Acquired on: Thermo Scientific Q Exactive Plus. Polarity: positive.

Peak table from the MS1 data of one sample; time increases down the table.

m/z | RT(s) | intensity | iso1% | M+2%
495.9082 | 651 | 5.8e5 | - | -
489.2981 | 651 | 5.8e5 | - | -
499.1126 | 651 | 5.7e5 | - | -
492.7034 | 651 | 5.3e5 | - | -
502.9194 | 651 | 5.1e5 | - | -
591.1098 | 651 | 5.1e5 | - | -
610.1300 | 651 | 5.0e5 | - | -
624.3931 | 651 | 4.5e5 | - | -
651.3732 | 651 | 3.8e6 | 62 | -
506.1238 | 651 | 2.2e6 | - | -
505.9231 | 651 | 1.9e6 | - | -
609.6283 | 651 | 1.6e6 | - | -
506.3244 | 651 | 1.6e6 | - | -
585.8353 | 651 | 9.3e5 | 37 | -
502.7186 | 651 | 9.3e5 | - | -
495.7075 | 651 | 5.9e5 | - | -
601.1152 | 651 | 5.6e5 | - | -
502.5177 | 651 | 5.5e5 | - | -
596.8587 | 651 | 5.1e5 | 32 | -
602.1163 | 651 | 5.0e5 | - | -
600.8646 | 651 | 4.8e5 | 90 | -
514.9289 | 653 | 2.8e6 | - | -
514.7282 | 653 | 2.5e6 | - | -
639.1526 | 653 | 2.3e6 | - | -
515.1294 | 653 | 2.0e6 | - | -
638.9019 | 653 | 1.8e6 | 89 | -
620.6346 | 653 | 1.4e6 | 42 | -
250.1118 | 653 | 1.2e6 | - | -
620.3840 | 653 | 1.2e6 | 85 | -
622.1263 | 653 | 1.1e6 | 38 | -
515.3300 | 653 | 1.1e6 | - | -
497.9025 | 653 | 1.0e6 | - | -
634.8962 | 653 | 1.0e6 | - | -
501.3076 | 653 | 9.9e5 | - | -
626.3827 | 653 | 9.8e5 | 44 | -
511.5237 | 653 | 9.7e5 | - | -
630.6397 | 653 | 9.3e5 | - | -
497.7017 | 653 | 9.0e5 | - | -
501.5084 | 653 | 9.0e5 | - | -
639.6541 | 653 | 8.6e5 | - | -
630.3885 | 653 | 8.5e5 | 98 | -
626.1321 | 653 | 8.5e5 | 99 | -
621.8750 | 653 | 8.4e5 | 67 | -
634.6454 | 653 | 8.0e5 | 90 | -
501.1070 | 653 | 8.0e5 | - | -
508.1184 | 653 | 7.9e5 | - | -
504.7131 | 653 | 7.7e5 | - | -
498.1033 | 653 | 7.7e5 | - | -
511.3229 | 653 | 7.1e5 | - | -
511.7241 | 653 | 7.0e5 | - | -
508.3192 | 653 | 6.7e5 | - | -
277.1431 | 653 | 6.2e5 | - | -
616.3786 | 653 | 6.2e5 | - | -
506.2585 | 653 | 6.0e5 | 24 | -
504.5126 | 653 | 5.9e5 | - | -
507.9179 | 653 | 5.6e5 | - | -
492.0604 | 653 | 4.9e5 | - | -
607.6147 | 653 | 4.8e5 | 54 | -
504.9137 | 653 | 4.7e5 | - | -
603.3576 | 653 | 4.7e5 | 57 | -
491.8095 | 653 | 4.7e5 | - | -
649.7344 | 654 | 5.1e5 | 121 | -
636.8516 | 654 | 4.5e5 | - | -
673.3862 | 655 | 3.4e6 | 67 | -
523.7341 | 655 | 2.6e6 | - | -
245.1530 | 655 | 2.5e6 | 24 | -
650.1593 | 655 | 1.8e6 | - | -
649.9083 | 655 | 1.5e6 | 84 | -
607.3473 | 655 | 1.4e6 | - | -
664.8730 | 655 | 1.1e6 | 75 | -
631.6413 | 655 | 1.1e6 | 41 | -
524.1354 | 655 | 1.1e6 | - | -
510.1131 | 655 | 1.0e6 | - | -
641.6460 | 655 | 8.8e5 | 41 | -
506.5071 | 655 | 8.5e5 | - | -
637.3896 | 655 | 8.3e5 | 43 | -
645.9030 | 655 | 8.1e5 | 42 | -
520.5297 | 655 | 8.0e5 | - | -
509.9121 | 655 | 7.9e5 | - | -
513.5184 | 655 | 7.6e5 | - | -
641.3947 | 655 | 7.1e5 | 84 | -
510.3131 | 655 | 7.0e5 | - | -
650.6609 | 655 | 7.0e5 | - | -
506.9084 | 655 | 6.9e5 | - | -
645.6518 | 655 | 6.4e5 | 99 | -
632.8817 | 655 | 6.3e5 | 96 | -
656.3596 | 655 | 6.1e5 | 82 | -
513.7192 | 655 | 6.0e5 | - | -
516.7229 | 655 | 5.8e5 | - | -
598.8341 | 655 | 5.0e5 | 25 | -
523.5335 | 655 | 2.3e6 | - | -
523.9346 | 655 | 2.2e6 | - | -
506.7079 | 655 | 1.0e6 | 23 | -
631.3904 | 655 | 9.6e5 | 87 | -
516.9236 | 655 | 9.3e5 | 48 | 99
520.1282 | 655 | 8.4e5 | - | -
520.3288 | 655 | 8.1e5 | - | -
633.1327 | 655 | 7.0e5 | 46 | -
637.1388 | 655 | 6.8e5 | 91 | -
513.3177 | 655 | 6.1e5 | - | -
517.1242 | 655 | 5.5e5 | 48 | -
508.9197 | 655 | 5.3e5 | - | -
508.7192 | 655 | 5.1e5 | - | -
642.3971 | 656 | 7.9e5 | 92 | -
503.0668 | 656 | 7.9e5 | - | -
502.8161 | 656 | 7.0e5 | 67 | -
532.5394 | 657 | 3.3e6 | - | -
532.3388 | 657 | 2.7e6 | - | -
532.7399 | 657 | 2.5e6 | - | -
661.1659 | 657 | 1.7e6 | - | -
532.9406 | 657 | 1.1e6 | - | -
515.5132 | 657 | 1.1e6 | - | -
660.9152 | 657 | 1.1e6 | 110 | -
354.2481 | 657 | 1.0e6 | 17 | -
642.6478 | 657 | 1.0e6 | 42 | -
529.1344 | 657 | 9.5e5 | - | -
528.9335 | 657 | 8.5e5 | - | -
518.7174 | 657 | 8.0e5 | - | -
522.3236 | 657 | 8.0e5 | - | -
525.7290 | 657 | 7.9e5 | - | -
522.1231 | 657 | 7.7e5 | - | -
519.1190 | 657 | 7.7e5 | - | -
515.7138 | 657 | 7.6e5 | - | -
656.9091 | 657 | 7.5e5 | - | -
515.3123 | 657 | 7.4e5 | - | -
529.3354 | 657 | 7.3e5 | - | -
648.3962 | 657 | 7.1e5 | 40 | -
525.5282 | 657 | 6.6e5 | - | -
661.6676 | 657 | 6.4e5 | - | -
644.1393 | 657 | 6.3e5 | 45 | -
643.8881 | 657 | 6.1e5 | 70 | -
525.9297 | 657 | 6.1e5 | - | -
522.5242 | 657 | 6.0e5 | - | -
347.2424 | 657 | 5.8e5 | - | -
517.5245 | 657 | 5.6e5 | - | -
533.1413 | 657 | 5.3e5 | - | -
652.6528 | 657 | 5.2e5 | 51 | -
529.5357 | 657 | 4.8e5 | - | -
656.6582 | 657 | 4.8e5 | 117 | -
648.1453 | 657 | 4.5e5 | 99 | -
695.3993 | 658 | 2.9e6 | 80 | -
686.8861 | 658 | 1.0e6 | 62 | -
517.7250 | 658 | 7.7e5 | - | -
678.3728 | 658 | 5.1e5 | 68 | -
541.3445 | 659 | 2.9e6 | - | -
541.5451 | 659 | 2.2e6 | - | -
541.1438 | 659 | 2.2e6 | - | -
524.3182 | 659 | 1.1e6 | - | -
537.9395 | 659 | 1.1e6 | - | -
541.7457 | 659 | 1.0e6 | - | -
527.7233 | 659 | 9.7e5 | - | -
527.9241 | 659 | 9.2e5 | - | -
531.1287 | 659 | 8.9e5 | - | -
534.5341 | 659 | 8.2e5 | - | -
524.5187 | 659 | 8.2e5 | - | -
537.7386 | 659 | 7.6e5 | - | -
538.1403 | 659 | 7.6e5 | - | -
526.5302 | 659 | 7.5e5 | - | -
671.9213 | 659 | 7.4e5 | 106 | -
531.3296 | 659 | 7.2e5 | - | -
524.1174 | 659 | 6.8e5 | - | -
530.9280 | 659 | 6.8e5 | - | -
514.0734 | 659 | 6.6e5 | - | -
513.8225 | 659 | 6.2e5 | 88 | -
659.4023 | 659 | 6.1e5 | - | -
541.9464 | 659 | 6.0e5 | - | -
528.1246 | 659 | 5.6e5 | - | -
655.1455 | 659 | 5.5e5 | - | -
524.7195 | 659 | 5.3e5 | - | -
667.9159 | 659 | 5.3e5 | - | -
663.6592 | 659 | 4.9e5 | - | -
663.4085 | 659 | 4.6e5 | 70 | -
620.8470 | 659 | 4.5e5 | 29 | -
672.1723 | 659 | 1.3e6 | - | -
527.5226 | 659 | 8.0e5 | 31 | -
653.6542 | 659 | 7.6e5 | - | -
534.7345 | 659 | 7.6e5 | 52 | -
534.3333 | 659 | 7.3e5 | - | -
526.7311 | 659 | 7.1e5 | - | -
526.3298 | 659 | 6.8e5 | - | -
653.4032 | 659 | 6.5e5 | 83 | -
534.9354 | 659 | 5.1e5 | - | -
672.6740 | 659 | 4.7e5 | - | -
484.2863 | 660 | 6.5e5 | 79 | -
550.7516 | 660 | 5.6e5 | - | -
550.1498 | 661 | 2.9e6 | - | -
717.4125 | 661 | 2.7e6 | 78 | -
303.0859 | 661 | 2.4e6 | 17 | -
550.3504 | 661 | 2.3e6 | - | -
549.9491 | 661 | 2.0e6 | - | -
550.5510 | 661 | 1.3e6 | - | -
536.5287 | 661 | 1.2e6 | 16 | -
533.1235 | 661 | 1.1e6 | 19 | -
546.7448 | 661 | 1.1e6 | - | -
539.9341 | 661 | 1.0e6 | 29 | -
533.3241 | 661 | 9.7e5 | - | -
202.2162 | 661 | 9.5e5 | - | -
535.3357 | 661 | 9.5e5 | - | -
536.7295 | 661 | 9.5e5 | - | -
546.5437 | 661 | 9.4e5 | - | -
536.3273 | 661 | 9.4e5 | 38 | -
532.9225 | 661 | 9.4e5 | 33 | -
683.1789 | 661 | 9.2e5 | 50 | -
543.3393 | 661 | 8.6e5 | - | -
546.9453 | 661 | 8.1e5 | - | -
708.8995 | 661 | 7.8e5 | 81 | -
543.1384 | 661 | 7.4e5 | - | -
540.1346 | 661 | 7.3e5 | - | -
682.9282 | 661 | 7.2e5 | 92 | -
664.6609 | 661 | 7.1e5 | - | -
535.1350 | 661 | 7.0e5 | - | -
525.0800 | 661 | 6.9e5 | - | -
524.8291 | 661 | 6.7e5 | 50 | -
539.7333 | 661 | 6.0e5 | 49 | -
543.5397 | 661 | 5.9e5 | - | -
680.3761 | 661 | 5.6e5 | 70 | -
678.9222 | 661 | 5.5e5 | - | -
533.5248 | 661 | 5.4e5 | - | -
535.5364 | 661 | 5.3e5 | - | -
440.2604 | 661 | 5.3e5 | 78 | -
547.1461 | 661 | 5.2e5 | - | -
550.2846 | 661 | 5.0e5 | - | -
670.4087 | 661 | 4.9e5 | - | -
664.4101 | 661 | 4.9e5 | 92 | -
666.1523 | 661 | 4.7e5 | 58 | -
536.9301 | 661 | 4.6e5 | - | -
700.3857 | 661 | 4.6e5 | 62 | -
694.4353 | 662 | 6.8e5 | - | -
642.8599 | 662 | 4.7e5 | - | -
558.9553 | 663 | 2.7e6 | - | -
558.7546 | 663 | 2.0e6 | - | -
559.1558 | 663 | 1.9e6 | - | -
541.9285 | 663 | 1.3e6 | - | -
545.3338 | 663 | 1.3e6 | - | -
555.5500 | 663 | 1.2e6 | - | -
559.3565 | 663 | 1.2e6 | - | -
548.7392 | 663 | 1.1e6 | - | -
552.1445 | 663 | 1.1e6 | - | -
541.7277 | 663 | 1.0e6 | 38 | -
545.5345 | 663 | 9.7e5 | - | -
542.1293 | 663 | 9.3e5 | - | -
551.9435 | 663 | 9.0e5 | - | -
382.1537 | 663 | 8.9e5 | - | -
555.7512 | 663 | 8.8e5 | - | -
545.1328 | 663 | 8.7e5 | - | -
555.3489 | 663 | 8.6e5 | - | -
548.5385 | 663 | 7.9e5 | - | -
544.1408 | 663 | 7.8e5 | - | -
694.1853 | 663 | 7.6e5 | 46 | -
548.9398 | 663 | 7.4e5 | - | -
552.3454 | 663 | 7.2e5 | - | -
559.5572 | 663 | 6.8e5 | - | -
544.3420 | 663 | 6.6e5 | - | -
543.9401 | 663 | 6.5e5 | - | -
552.5458 | 663 | 5.1e5 | - | -
542.3302 | 663 | 5.0e5 | - | -
545.7351 | 663 | 4.9e5 | - | -
555.9520 | 663 | 4.8e5 | - | -
693.9344 | 663 | 4.7e5 | - | -
536.0867 | 664 | 5.7e5 | - | -
535.8354 | 664 | 5.5e5 | - | -
567.7604 | 664 | 3.0e6 | - | -
567.9609 | 664 | 2.4e6 | - | -
567.5598 | 664 | 2.2e6 | - | -
739.4255 | 664 | 2.0e6 | 71 | -
498.9617 | 664 | 1.9e6 | 82 | -
554.1393 | 664 | 1.5e6 | 24 | -
564.3555 | 664 | 1.4e6 | - | -
550.7335 | 664 | 1.3e6 | - | -
568.1618 | 664 | 1.2e6 | - | -
550.9343 | 664 | 1.2e6 | - | -
554.3396 | 664 | 1.0e6 | - | -
557.5446 | 664 | 1.0e6 | 39 | -
564.5559 | 664 | 9.2e5 | - | -
553.9385 | 664 | 9.1e5 | - | -
557.7449 | 664 | 8.6e5 | - | -
550.5327 | 664 | 8.5e5 | - | -
553.1471 | 664 | 8.1e5 | - | -
557.3433 | 664 | 7.2e5 | - | -
730.9124 | 664 | 6.9e5 | 70 | -
551.1353 | 664 | 6.7e5 | - | -
705.1917 | 664 | 6.1e5 | - | -
554.5406 | 664 | 6.0e5 | - | -
493.2862 | 664 | 5.9e5 | 75 | -
442.3155 | 664 | 5.2e5 | - | -
704.9402 | 664 | 5.0e5 | 108 | -
557.9460 | 664 | 4.9e5 | - | -
561.3512 | 664 | 4.8e5 | - | -
487.6108 | 664 | 4.7e5 | 80 | -
481.9352 | 664 | 4.7e5 | 74 | -
573.1606 | 665 | 1.7e6 | - | -
552.9459 | 665 | 1.1e6 | - | -
560.9498 | 665 | 1.1e6 | - | -
454.9358 | 665 | 9.5e5 | 49 | -
546.8418 | 665 | 9.2e5 | 76 | -
552.7452 | 665 | 8.8e5 | - | -
561.1500 | 665 | 7.9e5 | 54 | -
466.1965 | 665 | 7.5e5 | - | -
702.3889 | 665 | 7.4e5 | 54 | -
389.2678 | 665 | 7.3e5 | - | -
539.3266 | 665 | 7.0e5 | - | -
244.1904 | 665 | 7.0e5 | - | -
686.6735 | 665 | 6.7e5 | - | -
427.2659 | 665 | 6.3e5 | - | -
549.5403 | 665 | 6.0e5 | - | -
564.7567 | 665 | 5.9e5 | - | -
535.9194 | 665 | 5.2e5 | - | -
546.1358 | 665 | 4.7e5 | - | -
539.1243 | 665 | 4.6e5 | - | -
576.3651 | 666 | 3.9e6 | - | -
576.7664 | 666 | 3.9e6 | - | -
562.9447 | 666 | 2.2e6 | 28 | -
576.9672 | 666 | 1.9e6 | - | -
563.1454 | 666 | 1.9e6 | 52 | -
566.3501 | 666 | 1.9e6 | 34 | -
559.5391 | 666 | 1.7e6 | 40 | -
572.9597 | 666 | 1.7e6 | - | -
573.5619 | 666 | 1.7e6 | - | -
573.3618 | 666 | 1.6e6 | - | -
566.5506 | 666 | 1.6e6 | - | -
561.7514 | 666 | 1.6e6 | - | -
569.7555 | 666 | 1.6e6 | - | -
673.3869 | 666 | 1.6e6 | 55 | -
559.7400 | 666 | 1.5e6 | 50 | -
559.3384 | 666 | 1.5e6 | - | -
569.5545 | 666 | 1.5e6 | - | -
566.1494 | 666 | 1.3e6 | 49 | -
561.5509 | 666 | 1.3e6 | - | -
561.9529 | 666 | 1.3e6 | - | -
562.7434 | 666 | 1.2e6 | - | -
90.8394 | 666 | 1.2e6 | - | -
547.0930 | 666 | 1.2e6 | - | -
569.9558 | 666 | 1.2e6 | - | -
563.3468 | 666 | 1.1e6 | - | -
716.1983 | 666 | 9.5e5 | - | -
570.1563 | 666 | 9.3e5 | - | -
577.1681 | 666 | 9.2e5 | - | -
507.9618 | 666 | 8.4e5 | 109 | -
566.7512 | 666 | 8.1e5 | - | -
551.3349 | 666 | 8.1e5 | - | -
544.7249 | 666 | 7.7e5 | - | -
697.6807 | 666 | 7.6e5 | - | -
636.3498 | 666 | 7.4e5 | - | -
554.9411 | 666 | 6.7e5 | - | -
544.9254 | 666 | 6.2e5 | - | -
664.8729 | 666 | 6.2e5 | 71 | -
559.9410 | 666 | 6.2e5 | - | -
226.1799 | 666 | 6.2e5 | - | -
548.1296 | 666 | 5.9e5 | - | -
554.7409 | 666 | 5.9e5 | - | -
703.4286 | 666 | 5.7e5 | - | -
422.3105 | 666 | 5.7e5 | - | -
547.9297 | 666 | 5.3e5 | - | -
699.4229 | 666 | 5.1e5 | - | -
538.3304 | 666 | 4.6e5 | - | -
839.5626 | 667 | 4.3e6 | 55 | 19
585.3710 | 667 | 4.3e6 | - | -
585.5717 | 667 | 3.7e6 | - | -
468.3310 | 667 | 3.4e6 | 29 | -
513.6371 | 667 | 3.3e6 | 72 | -
761.4386 | 667 | 3.1e6 | 61 | -
585.1704 | 667 | 2.6e6 | - | -
581.9657 | 667 | 2.4e6 | - | -
568.3442 | 667 | 2.3e6 | - | -
578.7611 | 667 | 2.1e6 | 27 | 80
90.9525 | 667 | 2.1e6 | - | -
571.9501 | 667 | 2.0e6 | - | -
118.0860 | 667 | 1.9e6 | - | -
571.7497 | 667 | 1.9e6 | 21 | -
582.1665 | 667 | 1.8e6 | - | -
581.7646 | 667 | 1.7e6 | - | -
424.3050 | 667 | 1.7e6 | - | -
337.2519 | 667 | 1.7e6 | 21 | -
568.1434 | 667 | 1.7e6 | 29 | -
578.3593 | 667 | 1.7e6 | - | -
578.5601 | 667 | 1.5e6 | - | -
575.1551 | 667 | 1.5e6 | 32 | 99
575.3561 | 667 | 1.5e6 | - | -
752.9248 | 667 | 1.5e6 | 48 | -
570.3562 | 667 | 1.4e6 | - | -
568.5448 | 667 | 1.4e6 | - | -
571.5485 | 667 | 1.4e6 | - | -
568.7463 | 667 | 1.3e6 | - | -
578.9615 | 667 | 1.3e6 | - | -
727.2048 | 667 | 1.2e6 | - | -
452.3363 | 667 | 1.2e6 | 31 | -
570.7572 | 667 | 1.2e6 | - | -
574.9543 | 667 | 1.2e6 | 38 | 83
558.3487 | 667 | 1.2e6 | - | -
431.2759 | 667 | 1.2e6 | 26 | -
724.4020 | 667 | 1.1e6 | 76 | -
560.1410 | 667 | 9.9e5 | - | -
502.2861 | 667 | 9.4e5 | 90 | -
241.1947 | 667 | 9.3e5 | - | -
582.3671 | 667 | 9.2e5 | - | -
90.9509 | 667 | 8.9e5 | - | -
91.0540 | 667 | 8.8e5 | - | -
371.2575 | 667 | 8.7e5 | - | -
558.0994 | 667 | 8.6e5 | - | -
496.6111 | 667 | 8.5e5 | 84 | -
